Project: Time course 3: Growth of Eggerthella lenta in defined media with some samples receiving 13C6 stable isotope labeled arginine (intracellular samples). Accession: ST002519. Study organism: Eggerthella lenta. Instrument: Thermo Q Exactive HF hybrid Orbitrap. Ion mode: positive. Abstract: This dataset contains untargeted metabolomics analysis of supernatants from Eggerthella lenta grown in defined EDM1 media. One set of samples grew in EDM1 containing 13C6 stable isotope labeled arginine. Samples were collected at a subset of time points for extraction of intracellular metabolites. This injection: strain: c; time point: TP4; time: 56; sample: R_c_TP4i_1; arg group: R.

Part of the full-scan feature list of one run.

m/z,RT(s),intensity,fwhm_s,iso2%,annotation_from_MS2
138.996,67,5.8e6,8,-,
244.191,67,5.1e6,2,-,
230.248,67,4.9e6,2,-,
226.180,67,3.2e6,2,-,
193.144,67,2.8e6,2,-,
110.020,67,2.6e6,3,-,
238.202,67,2.4e6,2,-,
258.279,67,1.6e6,2,-,
448.338,67,1.5e6,2,-,
388.342,67,1.4e6,2,-,
181.988,67,1.3e6,49,-,
172.133,67,1.2e6,2,-,
382.244,67,1.0e6,2,-,
237.233,67,9.9e5,2,-,
470.351,67,9.7e5,2,-,
186.149,67,9.1e5,5,-,
426.270,67,9.0e5,2,-,
330.301,67,8.3e5,2,-,
237.170,67,8.0e5,2,-,
441.330,67,7.7e5,2,-,
289.249,67,7.1e5,2,-,
216.196,67,6.7e5,2,-,
286.274,67,6.6e5,2,-,
314.306,67,6.6e5,2,-,
426.325,67,6.6e5,2,-,
210.171,67,6.2e5,2,-,
370.296,67,5.9e5,2,-,
166.087,67,5.8e5,12,-,C9H12NO2+
372.348,67,5.8e5,3,-,
117.091,67,5.5e5,2,-,
416.374,67,5.4e5,2,-,
455.346,67,5.4e5,2,-,
111.968,67,5.3e5,7,-,
338.218,67,5.3e5,2,-,
128.951,67,5.3e5,13,-,
111.020,67,5.2e5,4,-,
419.317,67,5.1e5,2,-,
470.297,67,5.0e5,2,-,
328.197,67,4.9e5,2,-,
463.343,67,4.8e5,3,-,
352.233,67,4.7e5,2,-,
141.964,67,4.4e5,8,-,
96.972,67,4.3e5,6,-,
410.275,67,4.3e5,2,-,
214.090,68,3.5e8,12,4,
231.116,68,2.1e7,12,4,
158.027,68,1.6e7,7,-,
118.065,68,9.9e6,9,-,
212.074,68,2.2e6,7,25,
302.269,68,2.0e6,3,-,
77.039,68,1.7e6,11,-,
163.133,68,1.6e6,12,-,
316.321,68,1.6e6,2,-,
288.290,68,1.4e6,3,-,
226.084,68,1.0e6,2,-,
355.041,68,9.6e5,11,-,
209.138,68,9.2e5,2,-,
230.176,68,8.1e5,2,-,
212.165,68,7.3e5,3,-,
221.175,68,7.2e5,2,-,
210.059,68,6.5e5,8,-,
130.159,68,5.9e5,3,-,
99.512,68,5.5e5,6,-,
402.358,68,5.3e5,2,-,
142.004,68,4.3e5,8,-,
213.214,68,4.3e5,11,-,
181.026,68,5.2e5,3,-,
60.045,68,6.1e5,8,-,
223.155,68,4.3e5,4,-,
132.102,69,2.4e6,46,-,
186.113,70,6.1e5,3,-,
231.170,70,5.9e5,3,-,
396.903,71,7.3e5,5,-,
250.973,71,6.7e5,3,-,
74.097,71,3.9e7,5,-,
100.076,71,2.9e6,12,-,
113.964,72,6.0e6,5,-,
86.097,72,9.9e5,55,-,
172.957,72,6.1e5,8,-,
74.097,73,3.1e7,6,-,
97.969,73,1.5e7,17,-,
199.976,73,1.4e6,7,-,
326.920,73,8.9e5,14,-,
299.913,73,6.8e5,6,-,
141.954,73,5.9e5,4,-,
142.991,73,5.5e5,49,-,
405.825,73,4.4e5,5,-,
182.985,74,5.9e7,40,-,
328.916,74,7.5e6,14,11,
138.995,74,6.3e6,19,-,
98.512,74,4.3e6,4,-,
180.990,74,3.6e6,40,-,
139.988,74,2.6e6,48,-,
110.020,74,1.9e6,4,-,
359.819,74,1.6e6,5,-,
286.892,74,1.0e6,14,-,
318.792,74,1.0e6,6,-,
89.507,74,8.0e5,4,-,
200.996,74,7.5e5,7,-,
464.723,74,4.8e5,5,-,
